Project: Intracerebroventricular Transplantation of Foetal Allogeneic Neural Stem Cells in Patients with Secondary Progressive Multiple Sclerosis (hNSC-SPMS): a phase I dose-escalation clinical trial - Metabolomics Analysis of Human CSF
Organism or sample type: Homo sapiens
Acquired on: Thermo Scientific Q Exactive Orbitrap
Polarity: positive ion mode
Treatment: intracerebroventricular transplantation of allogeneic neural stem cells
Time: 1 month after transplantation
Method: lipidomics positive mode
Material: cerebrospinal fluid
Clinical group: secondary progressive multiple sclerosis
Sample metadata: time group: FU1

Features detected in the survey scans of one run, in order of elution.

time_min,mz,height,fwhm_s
4.56,439.188,1.4e4,23
4.56,279.112,1.3e4,10
4.58,226.180,3.7e4,106
4.58,413.233,2.9e4,85
4.58,238.106,2.7e4,44
4.58,502.236,2.5e4,98
4.58,420.265,2.0e4,69
4.58,528.323,1.6e4,61
4.58,444.151,1.4e4,44
4.58,401.160,1.3e4,13
4.58,453.225,1.2e4,14
4.60,478.281,4.9e4,87
4.60,170.154,3.2e4,95
4.60,379.202,1.3e4,13
4.63,251.164,2.4e5,98
4.63,184.189,5.4e4,89
4.63,419.129,1.5e4,53
4.63,549.235,1.2e4,25
4.63,497.154,1.2e4,9
4.63,647.459,1.2e4,10
4.65,261.149,2.1e4,95
4.67,644.933,1.3e4,21
4.69,467.263,1.0e5,93
4.69,642.343,6.0e4,87
4.69,192.110,5.7e4,87
4.69,230.248,3.1e4,144
4.69,168.037,1.3e4,12
4.69,716.380,1.2e4,9
4.71,378.200,7.5e4,89
4.71,436.145,5.1e4,49
4.71,678.364,3.5e4,83
4.71,271.051,3.5e4,76
4.71,430.259,2.5e4,106
4.73,437.139,7.4e4,52
4.73,451.120,4.8e4,43
4.73,209.201,4.0e4,144
4.73,478.139,3.1e4,39
4.73,239.101,2.5e4,46
4.73,204.020,2.5e4,74
4.73,752.401,2.0e4,7
4.73,512.416,1.9e4,70
4.73,399.166,1.9e4,48
4.73,517.211,1.6e4,22
4.73,343.296,1.5e4,30
4.73,470.091,1.5e4,30
4.73,453.117,1.4e4,10
4.73,540.447,1.3e4,10
4.76,218.070,1.4e5,34
4.76,459.187,1.1e5,43
4.76,146.154,7.6e4,60
4.76,475.165,6.8e4,8
4.76,236.073,6.1e4,7
4.76,204.090,5.2e4,51
4.76,239.126,4.6e4,33
4.76,235.238,4.0e4,7
4.76,256.185,3.9e4,8
4.76,199.039,3.8e4,9
4.76,247.114,3.6e4,12
4.76,255.103,3.2e4,31
4.76,201.109,2.8e4,7
4.76,278.128,2.6e4,43
4.76,213.057,2.6e4,8
4.76,266.145,2.5e4,35
4.76,176.023,2.4e4,43
4.76,205.067,2.3e4,42
4.76,550.629,2.2e4,51
4.76,240.076,1.9e4,35
4.76,224.098,1.7e4,42
4.76,457.154,1.7e4,52
4.76,258.279,1.2e4,9
4.78,279.148,2.6e5,7
4.78,219.030,2.4e5,8
4.78,161.066,2.0e5,5
4.78,181.029,1.8e5,5
4.78,140.002,1.6e5,5
4.78,301.045,1.6e5,4
4.78,175.064,1.5e5,7
4.78,319.056,1.5e5,5
4.78,165.051,1.5e5,7
4.78,159.033,1.4e5,5
4.78,303.078,1.4e5,5
4.78,185.083,1.4e5,7
4.78,218.107,1.3e5,7
4.78,241.086,1.1e5,7
4.78,237.138,1.1e5,7
4.78,235.122,1.1e5,7
4.78,326.094,1.0e5,5
4.78,342.072,9.6e4,5
4.78,177.080,8.8e4,7
4.78,237.101,8.7e4,8
4.78,143.055,8.3e4,7
4.78,217.111,7.6e4,5
4.78,260.154,7.6e4,7
4.78,140.986,7.5e4,8
4.78,158.049,7.0e4,5
4.78,160.017,6.9e4,8
4.78,249.254,6.3e4,7
4.78,201.097,6.2e4,8
4.78,319.018,6.2e4,7
4.78,216.091,5.5e4,7
4.78,179.077,5.2e4,10
4.78,142.035,5.2e4,8
4.78,195.054,5.0e4,7
4.78,277.169,5.0e4,7
4.78,238.061,4.7e4,5
4.78,279.185,4.6e4,7
4.78,279.112,4.5e4,4
4.78,261.155,4.5e4,7
4.78,179.048,4.4e4,8
4.78,241.123,4.4e4,7
4.78,496.341,4.4e4,5
4.78,323.077,4.3e4,9
4.78,360.044,4.3e4,5
4.78,217.075,4.2e4,5
4.78,285.067,4.1e4,5
4.78,258.138,3.9e4,5
4.78,305.075,3.6e4,5
4.78,163.064,2.8e4,8
4.78,156.033,2.6e4,5
4.78,524.372,2.4e4,5
4.78,368.425,2.4e4,7
4.78,217.012,1.5e4,5
4.80,159.019,2.6e5,5
4.80,139.988,2.5e5,5
4.80,200.997,2.4e5,5
4.80,178.050,1.5e5,5
4.80,158.012,1.4e5,7
4.80,141.984,1.3e5,5
4.80,220.028,1.2e5,5
4.80,181.015,1.0e5,5
4.80,161.015,1.0e5,5
4.80,155.996,1.0e5,5
4.80,175.986,1.0e5,5
4.80,225.109,9.7e4,7
4.80,241.036,9.3e4,5
4.80,197.022,8.5e4,5
4.80,157.975,7.4e4,5
4.80,140.996,7.3e4,5
4.80,180.046,7.0e4,7
4.80,176.983,6.7e4,8
4.80,160.007,5.9e4,5
4.80,216.053,5.8e4,7
4.80,158.973,5.1e4,7
4.80,182.022,5.0e4,5
4.80,183.010,4.9e4,5
4.80,237.064,4.7e4,7
4.80,261.181,4.1e4,7
4.80,157.991,4.0e4,5
4.80,177.981,3.6e4,8
4.80,175.001,3.4e4,5
4.80,180.979,3.3e4,7
4.80,216.028,2.8e4,5
4.82,247.167,1.0e5,12
4.82,146.165,3.6e4,5
4.82,370.247,1.5e4,5
4.84,280.955,4.2e4,5
4.84,154.120,3.9e4,9
4.84,362.958,3.4e4,5
4.86,164.921,5.3e4,10
4.86,379.131,1.2e4,5
4.86,270.002,8.5e3,5
4.89,204.913,1.3e4,5
4.91,490.147,1.2e4,5
